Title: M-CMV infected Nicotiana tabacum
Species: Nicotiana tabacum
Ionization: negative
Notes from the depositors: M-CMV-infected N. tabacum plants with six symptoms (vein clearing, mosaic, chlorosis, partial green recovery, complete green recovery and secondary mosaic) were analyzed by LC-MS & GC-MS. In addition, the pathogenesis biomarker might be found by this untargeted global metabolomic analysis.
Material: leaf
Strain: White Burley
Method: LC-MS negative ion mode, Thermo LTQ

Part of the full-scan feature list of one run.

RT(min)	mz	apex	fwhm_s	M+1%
1.92	169.1	2.1e4	2	-
1.95	164.1	5.3e4	2	-
1.95	337.1	7.4e3	2	18
2.03	241.1	2.2e4	2	17
2.03	186.1	1.9e4	3	-
2.15	213.2	1.4e4	12	-
2.17	417.1	2.5e5	1	22
2.17	625.8	7.6e4	1	-
2.17	648.4	1.6e4	2	51
2.17	201.2	6.7e3	2	19
2.17	208.1	1.4e6	2	13
2.17	207.1	1.3e5	2	-
2.17	416.4	5.5e4	2	-
2.17	415.6	1.9e4	2	-
2.17	439.3	1.2e4	3	43
2.17	647.4	9.0e3	2	-
2.20	203.1	1.6e4	2	13
2.25	247.1	1.7e4	1	14
2.25	159.0	1.0e4	2	17
2.28	351.1	1.9e4	2	15
2.28	307.2	7.2e3	2	16
2.29	368.0	5.4e4	1	20
2.34	215.1	1.3e4	2	13
2.34	307.2	1.1e4	2	14
2.35	279.2	7.5e3	2	25
2.38	526.0	8.1e3	2	26
2.39	368.1	4.3e4	2	23
2.39	367.4	1.2e4	2	-
2.40	350.1	1.0e4	1	23
2.41	92.2	8.9e3	73	-
2.42	299.2	1.8e4	2	13
2.44	337.1	9.3e3	2	23
2.44	163.0	7.2e3	38	-
2.47	421.1	6.6e3	2	23
2.51	351.2	4.8e4	2	17
2.56	261.1	6.9e3	2	16
2.58	467.2	1.3e4	2	20
2.59	126.1	2.9e4	2	15
2.60	125.1	6.3e3	2	-
2.64	342.1	8.5e3	2	26
2.70	319.0	2.2e4	2	17
2.73	261.1	5.1e4	2	11
2.75	319.0	1.6e4	2	18
2.76	175.1	1.8e4	2	12
2.79	144.9	2.1e4	31	-
2.79	472.3	1.1e4	2	27
2.84	171.1	2.0e4	5	-
2.84	203.0	1.1e4	3	16
2.92	686.4	3.8e4	2	37
2.93	398.9	6.4e4	3	27
2.94	198.0	1.8e6	2	11
2.94	200.1	5.8e5	2	9
2.94	396.9	1.2e5	2	28
2.94	396.3	4.4e4	3	-
2.94	419.1	1.2e4	2	24
2.94	620.3	1.0e4	2	54
2.94	618.2	1.0e4	2	55
2.94	243.7	7.2e3	1	-
2.94	468.0	9.3e3	1	33
2.94	421.1	7.9e3	3	33
2.94	821.1	6.6e3	2	56
2.95	269.1	1.1e4	2	25
2.95	92.3	9.3e3	24	-
2.95	175.2	7.4e3	2	-
2.97	702.3	1.2e4	2	38
2.97	401.2	8.2e3	2	22
2.98	681.1	2.3e4	2	35
2.99	855.3	6.9e3	2	55
3.02	331.1	7.8e3	2	21
3.04	227.1	8.3e3	2	19
3.06	188.9	3.1e4	2	11
3.06	190.9	2.0e4	2	9
3.07	403.3	1.2e4	2	20
3.09	385.2	9.2e3	2	24
3.10	686.3	1.8e4	2	41
3.11	702.3	7.6e3	2	37
3.14	387.1	9.1e3	2	23
3.15	225.1	1.4e4	2	-
3.15	869.4	6.6e3	2	44
3.18	242.1	5.3e5	2	17
3.18	244.0	4.9e5	2	11
3.18	486.8	4.9e4	2	-
3.18	488.8	2.7e4	2	22
3.18	484.8	2.7e4	2	45
3.18	92.3	1.2e4	13	-
3.18	509.1	7.8e3	2	16
3.18	327.9	6.7e3	2	19
3.21	839.4	1.9e4	2	44
3.23	229.2	5.3e4	2	12
3.25	698.3	3.0e4	2	38
3.25	535.3	2.7e4	3	33
3.33	417.2	1.8e4	3	25
3.33	837.4	1.0e4	2	51
3.37	821.3	1.4e4	2	43
3.38	417.3	5.1e4	2	23
3.38	208.2	8.7e3	2	-
3.40	171.1	1.6e4	2	-
3.46	449.3	2.2e4	2	25
3.46	837.4	9.1e3	2	41
3.47	454.8	9.5e3	1	21
3.55	299.3	8.0e4	2	14
3.60	431.3	3.8e4	2	27
3.60	169.0	2.3e4	2	14
3.61	299.3	7.4e3	2	-
3.66	431.4	9.1e4	2	23
3.66	215.1	1.3e4	2	21
3.68	821.3	3.3e5	2	41
3.68	843.3	1.2e4	2	49
3.68	461.4	1.0e4	2	28
3.68	698.4	7.2e3	4	35
3.70	92.3	1.0e4	6	-
3.75	341.2	6.7e3	2	25
3.76	243.2	7.7e3	4	-
3.76	803.4	6.7e3	2	47
3.80	587.5	8.8e3	2	34
3.81	92.3	1.1e4	11	-
3.81	821.1	9.7e3	2	52
3.83	325.3	2.6e4	2	21
3.84	835.4	2.5e5	2	44
3.84	401.3	9.6e3	3	-
3.84	857.3	8.4e3	3	46
3.84	329.2	7.6e3	4	17
3.88	301.3	1.0e4	2	15
3.90	805.4	2.8e4	3	43
3.94	445.3	8.9e3	2	22
3.96	413.2	2.1e4	2	19
3.97	357.1	1.0e4	2	13
3.99	601.4	7.8e3	2	38
4.00	819.3	1.3e4	2	47
4.02	198.1	8.4e3	3	-
4.03	371.2	6.2e3	2	16
4.08	242.2	4.2e4	2	17
4.12	92.3	1.6e4	8	-
4.15	325.3	6.2e3	2	-
4.16	827.4	1.4e4	2	42
4.17	158.1	2.2e6	2	8
4.17	805.3	3.9e5	2	43
4.17	402.2	7.9e3	2	-
4.17	317.3	7.5e3	2	-
4.18	327.3	1.5e6	2	20
4.18	156.4	6.9e4	2	-
4.18	92.9	4.4e4	41	-
4.18	349.3	1.5e4	2	20
4.18	363.1	9.4e3	2	12
4.19	655.0	5.3e4	2	-
4.19	654.2	1.2e4	2	-
4.19	677.4	1.2e4	1	41
4.19	155.2	1.1e4	3	-
4.22	803.4	1.5e4	5	62
4.23	203.1	1.1e4	2	-
4.25	321.2	7.1e3	2	18
4.26	333.3	7.8e3	2	24
4.26	403.3	1.0e4	2	28
4.28	173.1	2.1e4	2	10
4.30	329.2	2.7e4	2	21
4.30	835.4	1.4e4	2	45
4.41	329.3	6.3e5	2	20
4.41	92.3	1.1e4	23	-
4.41	351.3	1.1e4	2	26
4.42	413.0	6.4e3	2	22
4.42	660.1	6.2e3	1	-
4.43	803.4	1.3e5	2	43
4.46	327.2	1.3e4	2	21
4.47	353.3	1.5e4	2	27
4.47	329.3	5.4e4	2	20
4.52	456.4	1.2e4	2	36
4.55	311.2	2.4e4	2	20
4.57	329.3	2.1e4	2	20
4.57	325.2	1.7e4	2	24
4.61	817.8	6.2e3	4	-
4.65	197.1	2.0e4	2	-
4.65	83.0	7.5e3	126	9
4.68	309.2	1.5e4	5	25
4.71	368.2	7.2e3	2	24
4.73	157.1	2.2e4	3	-
4.74	395.3	1.1e4	2	-
4.75	187.1	3.0e4	2	12
4.75	715.1	2.3e4	2	36
4.77	293.2	2.7e5	2	18
4.77	587.0	1.6e4	1	-
4.77	569.1	8.8e3	2	31
4.78	395.3	1.1e4	2	30
4.78	305.1	6.2e3	2	-
4.80	309.2	2.4e4	6	-
4.80	327.2	7.8e3	2	-
4.81	92.3	1.0e4	6	-
4.83	447.3	9.0e3	2	29
4.89	287.3	2.7e4	2	15
4.89	483.1	2.7e4	2	24
4.89	505.3	7.7e3	2	25
4.90	197.1	3.1e4	2	16
4.91	325.2	9.4e3	2	25
4.92	315.3	9.6e3	2	22
4.94	309.2	6.3e4	2	18
4.94	201.2	7.7e3	2	21
4.95	277.3	1.1e4	2	21
4.95	291.2	9.0e3	2	19
4.96	263.2	1.0e4	2	-
4.97	211.1	1.3e4	2	18
4.97	287.3	1.2e4	2	18
4.97	569.4	7.8e3	1	27
4.98	265.2	2.0e4	2	16
4.99	226.2	9.8e3	2	-
5.00	190.2	9.9e5	2	10
5.00	189.3	1.9e5	2	-
5.00	188.3	2.3e4	2	-
5.00	92.3	1.2e4	5	-
5.01	291.2	1.2e4	2	-
5.01	699.2	6.3e3	2	58
5.01	329.3	1.0e4	5	-
5.02	171.1	1.2e4	3	-
5.03	309.3	2.9e4	3	-
5.03	505.4	1.0e4	3	28
5.04	337.2	5.7e4	3	19
5.04	380.7	2.2e4	2	-
5.04	292.2	8.8e3	3	-
5.04	381.1	6.9e3	3	-
5.04	273.2	6.6e3	2	-
5.05	311.4	4.8e4	3	20
5.05	491.5	1.8e4	2	36
5.05	365.4	1.6e4	2	28
5.05	250.2	9.1e3	2	-
5.05	307.4	8.2e3	2	-
5.05	474.8	6.3e3	2	20
5.06	277.2	1.2e4	2	-
5.07	287.2	7.3e3	3	-
5.08	179.0	2.5e4	129	-
5.08	243.0	1.1e4	2	17
5.08	106.3	6.8e3	11	-
5.09	447.2	4.0e4	1	21
5.09	183.1	7.7e3	6	-
5.10	267.2	5.0e4	2	19
5.12	365.3	2.0e4	2	28
5.12	269.3	4.9e4	2	17
5.13	194.1	8.4e3	2	18
5.14	293.3	2.3e5	2	19
5.14	291.3	1.3e5	2	27
5.14	327.3	1.2e4	4	28
5.15	315.3	1.2e5	2	21
5.15	314.5	2.1e4	2	-
5.15	313.4	4.7e4	3	-
5.15	309.3	2.4e4	5	24
5.15	699.1	1.5e4	2	36
5.15	277.2	1.4e4	2	18
5.15	288.3	6.6e3	2	21
5.16	271.4	2.1e4	3	22
5.16	185.1	1.6e4	26	-
5.18	315.3	1.7e5	1	19
5.18	268.4	7.8e3	2	-
5.19	381.3	1.5e4	2	31
5.20	321.2	5.1e4	2	19
5.21	456.5	4.5e4	2	-
5.21	263.3	2.0e4	2	29
5.21	309.3	2.0e4	2	-
5.21	635.2	1.2e4	2	30
5.22	293.3	7.0e4	2	31
5.22	343.3	2.1e4	2	-
5.22	395.3	1.2e4	2	28
5.22	193.2	6.8e3	2	-
5.22	633.0	2.2e4	3	32
5.22	818.3	1.9e4	20	59
5.22	383.3	1.1e4	2	30
5.22	241.2	7.9e3	2	-
5.24	341.3	1.7e4	2	-
5.24	593.3	1.2e4	2	29
5.25	621.1	1.4e5	1	29
5.25	222.3	1.5e4	3	24
5.26	620.6	1.3e4	3	-
5.26	199.2	1.2e5	2	14
5.26	699.1	4.7e4	1	36
5.26	315.3	2.6e4	2	25
5.27	385.3	1.5e4	1	-
5.28	295.4	3.3e5	3	21
5.29	297.3	2.4e5	2	21
5.29	832.2	1.7e4	11	-
5.29	593.0	1.4e4	2	29
5.29	307.2	1.3e4	2	26
5.29	277.3	7.3e4	2	18
5.29	339.0	1.7e4	2	22
5.29	579.0	8.5e3	2	43
5.30	249.3	1.2e5	2	18
5.30	663.1	2.1e4	2	24
5.30	243.3	8.7e3	2	-
5.31	265.3	1.8e5	2	14
5.31	326.9	5.8e4	2	16
5.31	900.9	2.7e4	2	52
5.31	358.9	2.6e4	2	-
5.31	299.4	2.5e4	2	18
5.31	321.2	2.4e4	2	21
5.31	365.5	1.1e4	2	27
5.31	933.1	1.0e4	1	45
5.31	635.2	4.7e5	2	26
5.31	551.2	1.1e4	2	36
5.31	291.3	1.0e4	4	22
5.32	285.3	8.0e3	2	-
5.32	225.3	6.2e3	2	-
5.33	238.5	1.0e4	2	-
5.34	213.2	6.8e6	1	12
5.34	831.9	1.9e4	5	57
5.34	834.2	1.9e4	13	45
5.34	429.1	8.5e3	2	-
5.35	271.3	1.3e4	1	23
5.35	259.0	1.0e4	2	-
5.35	844.3	8.9e3	15	68
5.35	299.3	7.3e4	1	22
5.35	293.2	2.3e4	2	23
5.35	594.2	9.4e3	1	51
5.35	857.8	9.1e3	4	-
5.35	869.4	6.3e3	6	-
5.35	305.4	6.3e3	2	-
5.36	297.4	9.6e4	2	21
5.36	677.1	3.4e4	2	35
5.36	577.5	7.0e3	3	37
5.37	833.5	1.0e4	3	-
5.37	372.1	9.7e3	3	-
5.37	311.3	1.6e5	2	17
5.37	372.9	6.8e4	2	16
5.37	251.3	1.6e4	2	-
5.37	309.4	1.3e4	2	-
5.37	235.2	1.2e4	2	9
5.37	657.5	8.9e3	3	55
5.38	859.3	1.2e4	11	-
5.39	269.3	2.4e4	2	-
5.40	321.3	1.2e4	2	-
5.40	254.4	5.3e6	2	15
5.40	253.5	1.1e6	2	-
5.40	252.7	2.2e5	2	-
5.40	509.4	1.6e5	1	-
5.40	506.6	1.1e4	5	-
5.40	353.4	9.9e3	2	-
5.40	641.6	9.1e3	2	-
5.40	300.3	9.1e3	2	-
5.40	881.7	8.9e3	2	-
5.40	352.5	8.0e3	2	-
5.40	239.4	7.2e3	2	-
5.40	586.5	7.1e3	2	60
5.41	251.6	3.0e4	2	-
5.41	507.5	2.3e4	1	-
5.41	505.4	1.3e4	2	-
5.41	506.5	7.1e3	3	-
5.41	868.9	6.4e3	2	-
5.42	653.5	6.8e3	3	-
5.42	227.3	1.6e5	2	15
5.42	655.6	2.4e4	3	42
5.42	485.4	8.7e3	3	21
5.43	277.2	1.9e5	2	19
5.43	397.4	7.5e3	2	-
5.43	221.2	6.6e3	2	-
5.44	386.9	7.1e4	2	15
5.44	595.4	1.1e4	1	35
5.44	295.4	9.9e3	2	29
5.44	441.5	6.3e3	1	22
5.44	325.3	1.8e5	2	21
5.44	669.6	2.2e4	3	-
5.44	670.7	1.7e4	2	21
5.44	386.4	1.6e4	6	-
5.44	818.7	1.2e4	8	-
5.44	334.5	6.3e3	4	-
5.45	293.3	1.7e4	2	21
5.46	815.7	8.1e4	6	54
5.46	244.3	1.3e4	2	20
5.46	262.3	8.6e3	3	-
5.47	301.4	2.1e4	2	24
5.47	242.3	1.2e4	4	-
5.48	271.4	2.4e4	2	18
5.48	269.4	1.3e4	6	-
5.48	653.6	1.2e4	3	46
5.48	372.8	6.6e3	4	-
5.49	433.4	1.5e4	3	26
5.49	270.5	1.1e4	2	-
5.49	507.5	8.6e3	4	-
5.50	481.4	1.1e5	2	37
5.50	241.3	5.4e4	2	-
5.51	111.9	4.4e4	166	-
5.51	291.3	9.8e3	2	-
5.52	279.4	1.1e5	2	21
5.52	339.4	8.2e4	2	16
5.52	483.4	4.3e4	2	27
5.52	675.3	2.5e4	2	43
5.52	401.0	2.5e4	3	27
5.52	637.6	9.8e3	10	-
5.52	400.3	8.0e3	2	-
5.52	205.2	5.1e4	2	17
5.53	843.6	6.5e3	4	-
5.54	305.2	1.9e5	2	23
5.54	333.5	2.2e4	29	-
5.54	882.2	1.9e4	14	-
5.54	485.5	1.2e4	2	31
5.54	546.9	9.8e3	2	44
5.54	359.4	1.2e4	48	-
5.54	106.2	9.2e3	3	-
5.54	667.5	9.0e3	12	-
5.54	267.3	8.8e3	3	-
5.54	794.4	8.6e3	10	-
5.54	606.8	8.4e3	23	-
5.55	675.3	2.2e4	2	-
5.55	868.3	9.8e3	33	-
5.55	845.2	6.3e3	3	-
5.56	483.5	2.8e4	2	-
5.56	618.7	1.5e4	20	-
